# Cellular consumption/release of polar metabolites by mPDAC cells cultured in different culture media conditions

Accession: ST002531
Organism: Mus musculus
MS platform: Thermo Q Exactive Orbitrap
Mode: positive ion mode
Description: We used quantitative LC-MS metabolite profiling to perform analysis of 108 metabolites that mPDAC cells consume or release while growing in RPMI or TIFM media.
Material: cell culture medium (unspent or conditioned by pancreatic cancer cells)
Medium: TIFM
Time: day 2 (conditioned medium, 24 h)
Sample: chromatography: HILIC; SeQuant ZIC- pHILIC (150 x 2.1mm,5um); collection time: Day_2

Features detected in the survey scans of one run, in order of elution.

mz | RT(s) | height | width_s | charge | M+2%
320.207 | 150 | 1.7e5 | 5 | - | -
202.087 | 150 | 1.7e5 | 8 | - | -
310.187 | 150 | 1.5e5 | 6 | - | -
155.107 | 150 | 1.5e5 | 20 | - | -
236.150 | 150 | 1.4e5 | 6 | - | -
187.097 | 150 | 1.4e5 | 16 | - | -
260.150 | 150 | 1.3e5 | 6 | - | -
254.160 | 150 | 1.3e5 | 8 | - | -
198.113 | 150 | 1.2e5 | 17 | - | -
212.129 | 150 | 1.1e5 | 7 | - | -
216.124 | 150 | 1.1e5 | 10 | - | -
218.156 | 150 | 1.0e5 | 6 | - | -
185.118 | 150 | 1.0e5 | 7 | - | -
419.317 | 150 | 9.9e4 | 20 | - | -
196.097 | 150 | 8.3e4 | 10 | - | -
184.061 | 151 | 5.6e5 | 11 | - | -
130.087 | 151 | 3.9e5 | 16 | - | -
266.197 | 151 | 3.3e5 | 11 | - | -
456.447 | 151 | 3.1e5 | 32 | - | -
201.113 | 151 | 3.0e5 | 8 | - | -
683.544 | 151 | 2.2e5 | 25 | 1 | -
231.124 | 151 | 1.7e5 | 12 | - | -
712.579 | 151 | 1.6e5 | 19 | - | -
374.172 | 151 | 1.2e5 | 8 | - | -
210.088 | 151 | 1.1e5 | 10 | - | -
285.132 | 151 | 1.0e5 | 8 | - | -
620.531 | 151 | 9.2e4 | 10 | - | -
402.234 | 151 | 9.2e4 | 5 | - | -
91.857 | 151 | 7.9e4 | 7 | - | -
194.085 | 153 | 9.3e5 | 34 | - | -
124.087 | 153 | 8.5e5 | 44 | - | -
280.166 | 153 | 4.5e5 | 11 | - | -
457.241 | 153 | 2.6e5 | 32 | - | -
204.124 | 153 | 2.1e5 | 20 | - | -
185.129 | 153 | 2.1e5 | 54 | - | -
217.105 | 153 | 1.5e5 | 11 | - | -
238.166 | 153 | 1.1e5 | 16 | - | -
200.129 | 153 | 9.0e4 | 12 | - | -
358.208 | 153 | 8.9e4 | 8 | - | -
166.050 | 153 | 7.6e4 | 12 | - | -
155.118 | 153 | 6.5e4 | 13 | - | -
149.119 | 154 | 1.9e5 | 14 | - | -
257.150 | 154 | 1.9e5 | 71 | - | -
302.148 | 154 | 1.9e5 | 13 | - | -
257.170 | 154 | 1.3e5 | 15 | - | -
139.018 | 154 | 6.3e4 | 23 | - | -
127.087 | 155 | 2.1e5 | 24 | - | -
106.087 | 155 | 1.8e5 | 35 | - | -
739.607 | 155 | 1.4e5 | 16 | - | -
100.076 | 155 | 1.3e5 | 18 | - | -
342.203 | 155 | 1.2e5 | 17 | - | -
356.372 | 155 | 1.0e5 | 54 | - | -
201.087 | 155 | 7.3e4 | 12 | - | -
89.071 | 155 | 7.3e4 | 37 | - | -
232.119 | 155 | 6.9e4 | 13 | - | -
147.113 | 155 | 6.5e4 | 10 | - | -
213.094 | 155 | 6.1e4 | 24 | - | -
257.064 | 156 | 5.6e5 | 11 | - | -
267.146 | 156 | 2.4e5 | 13 | - | -
252.109 | 156 | 2.1e5 | 11 | - | -
137.091 | 156 | 1.0e5 | 23 | - | -
114.092 | 157 | 5.3e5 | 13 | - | -
188.121 | 157 | 3.0e5 | 13 | - | -
168.077 | 157 | 9.6e4 | 16 | - | -
154.045 | 157 | 9.6e4 | 52 | - | -
245.150 | 157 | 6.8e4 | 40 | - | -
170.129 | 157 | 6.3e4 | 22 | - | -
767.535 | 157 | 5.3e4 | 19 | - | -
172.117 | 159 | 4.7e5 | 54 | - | -
190.128 | 159 | 3.6e5 | 18 | - | -
169.134 | 159 | 2.3e5 | 22 | - | -
172.097 | 159 | 1.4e5 | 42 | - | -
185.093 | 159 | 1.3e5 | 39 | - | -
148.097 | 159 | 1.3e5 | 45 | - | -
166.108 | 159 | 1.1e5 | 47 | - | -
247.167 | 159 | 7.9e4 | 13 | - | -
310.238 | 159 | 6.8e4 | 35 | - | -
158.097 | 159 | 6.7e4 | 56 | - | -
168.069 | 159 | 5.9e4 | 8 | - | -
214.091 | 160 | 5.3e5 | 41 | - | -
234.078 | 160 | 3.9e5 | 36 | - | -
209.165 | 160 | 1.2e5 | 17 | - | -
144.048 | 160 | 1.0e5 | 12 | - | -
148.118 | 160 | 9.8e4 | 34 | - | -
140.119 | 160 | 5.5e4 | 18 | - | -
846.683 | 160 | 5.3e4 | 13 | - | -
154.087 | 160 | 5.2e4 | 8 | - | -
152.111 | 161 | 5.4e5 | 19 | - | -
125.071 | 161 | 3.3e5 | 37 | - | -
252.145 | 161 | 2.3e5 | 18 | - | -
160.076 | 161 | 1.5e5 | 12 | - | -
322.911 | 161 | 7.2e4 | 53 | - | -
142.087 | 161 | 7.1e4 | 31 | - | -
184.109 | 161 | 6.0e4 | 22 | - | -
242.285 | 161 | 5.9e4 | 23 | - | -
276.145 | 161 | 5.3e4 | 19 | - | -
91.633 | 161 | 4.9e4 | 8 | - | -
173.081 | 161 | 4.7e4 | 10 | - | -
361.366 | 161 | 4.5e4 | 24 | - | -
208.064 | 162 | 6.5e5 | 16 | 1 | -
134.072 | 162 | 3.5e5 | 12 | - | -
235.118 | 162 | 2.0e5 | 18 | - | -
314.181 | 162 | 8.8e4 | 18 | - | -
189.124 | 162 | 8.5e4 | 19 | - | -
117.066 | 162 | 4.9e4 | 41 | - | -
113.071 | 164 | 3.1e5 | 42 | - | -
239.080 | 164 | 6.5e4 | 11 | - | -
854.583 | 164 | 4.6e4 | 5 | - | -
332.332 | 165 | 7.3e5 | 72 | - | -
147.081 | 165 | 6.6e4 | 28 | - | -
162.059 | 165 | 5.1e4 | 8 | - | -
151.087 | 165 | 4.4e4 | 12 | - | -
138.067 | 165 | 4.4e4 | 10 | - | -
284.197 | 165 | 4.1e4 | 19 | - | -
191.111 | 166 | 2.2e5 | 48 | - | -
180.125 | 166 | 1.4e5 | 14 | - | -
148.061 | 166 | 9.6e4 | 17 | - | -
138.092 | 166 | 9.6e4 | 27 | - | -
89.079 | 166 | 4.7e4 | 38 | - | -
351.380 | 166 | 4.3e4 | 10 | - | -
152.071 | 167 | 3.0e5 | 18 | - | -
206.139 | 167 | 1.1e5 | 25 | - | -
169.098 | 167 | 5.1e4 | 22 | - | -
187.108 | 167 | 4.6e4 | 29 | - | -
199.181 | 168 | 1.4e5 | 67 | - | -
150.113 | 168 | 9.5e4 | 39 | - | -
164.067 | 168 | 9.1e4 | 45 | - | -
214.253 | 168 | 7.1e4 | 25 | - | -
133.076 | 168 | 6.7e4 | 16 | - | -
200.057 | 168 | 4.4e4 | 8 | - | -
172.110 | 168 | 4.4e4 | 17 | - | -
163.039 | 170 | 4.9e4 | 15 | - | -
413.108 | 171 | 1.0e5 | 17 | - | -
213.074 | 171 | 6.9e4 | 13 | - | -
136.043 | 171 | 6.5e4 | 37 | - | -
221.101 | 171 | 5.8e4 | 15 | - | -
173.118 | 171 | 4.8e4 | 44 | - | -
522.874 | 171 | 4.3e4 | 31 | - | -
311.130 | 172 | 3.2e5 | 15 | - | -
400.888 | 172 | 1.1e5 | 40 | - | -
294.207 | 172 | 8.8e4 | 30 | - | -
293.157 | 172 | 4.1e4 | 11 | - | -
308.131 | 173 | 5.0e5 | 17 | - | -
141.079 | 173 | 3.6e5 | 17 | - | -
310.132 | 173 | 1.4e5 | 16 | 1 | -
206.103 | 173 | 5.1e4 | 18 | - | -
336.312 | 173 | 4.1e4 | 40 | - | -
298.098 | 174 | 4.9e4 | 15 | - | -
146.110 | 176 | 6.5e4 | 34 | - | -
104.067 | 176 | 6.2e4 | 34 | - | -
151.087 | 176 | 4.3e4 | 19 | - | -
686.574 | 177 | 2.3e5 | 5 | - | -
208.155 | 177 | 1.5e5 | 18 | - | -
281.150 | 177 | 9.4e4 | 15 | - | -
362.291 | 177 | 5.4e4 | 23 | - | -
270.182 | 177 | 4.1e4 | 18 | - | -
187.061 | 178 | 6.1e4 | 10 | - | -
220.150 | 179 | 4.7e4 | 13 | - | -
250.178 | 179 | 4.2e4 | 22 | - | -
196.071 | 182 | 1.2e5 | 23 | - | -
133.064 | 182 | 4.2e4 | 17 | - | -
176.038 | 183 | 1.1e5 | 16 | - | -
143.155 | 183 | 9.0e4 | 47 | - | -
149.102 | 184 | 1.9e5 | 22 | - | -
364.343 | 185 | 4.7e4 | 35 | - | -
387.194 | 186 | 4.6e4 | 6 | - | -
615.576 | 186 | 4.6e4 | 24 | - | -
457.431 | 186 | 4.4e4 | 10 | - | -
297.218 | 186 | 4.4e4 | 23 | - | -
438.437 | 188 | 1.3e5 | 10 | - | -
686.574 | 188 | 1.2e5 | 6 | 1 | -
472.442 | 188 | 7.7e4 | 10 | - | -
377.263 | 188 | 5.2e4 | 11 | - | -
424.000 | 188 | 4.3e4 | 12 | - | -
355.285 | 188 | 4.1e4 | 15 | - | -
159.505 | 189 | 4.7e4 | 5 | - | -
424.015 | 191 | 6.2e4 | 10 | - | -
352.322 | 191 | 4.5e4 | 38 | - | -
211.170 | 191 | 4.4e4 | 29 | - | -
663.455 | 193 | 4.4e4 | 25 | - | -
420.426 | 193 | 4.2e4 | 17 | - | -
94.053 | 194 | 7.0e4 | 53 | - | -
120.056 | 194 | 5.0e4 | 40 | - | -
366.374 | 194 | 4.4e4 | 40 | - | -
227.201 | 195 | 4.4e4 | 16 | - | -
183.078 | 195 | 4.1e4 | 15 | - | -
521.514 | 196 | 5.7e4 | 41 | - | -
840.697 | 196 | 5.2e4 | 23 | - | -
468.390 | 197 | 6.3e4 | 52 | - | -
496.422 | 197 | 4.9e4 | 44 | - | -
842.712 | 199 | 4.0e4 | 33 | - | -
129.072 | 200 | 8.4e4 | 12 | - | -
701.631 | 201 | 1.1e5 | 25 | - | -
512.417 | 201 | 5.1e4 | 47 | - | -
368.426 | 201 | 4.7e4 | 12 | - | -
540.537 | 201 | 4.4e4 | 29 | - | -
630.618 | 202 | 6.0e4 | 25 | - | -
520.511 | 203 | 1.5e5 | 51 | - | -
340.349 | 203 | 7.2e4 | 34 | - | -
242.159 | 203 | 7.1e4 | 30 | - | -
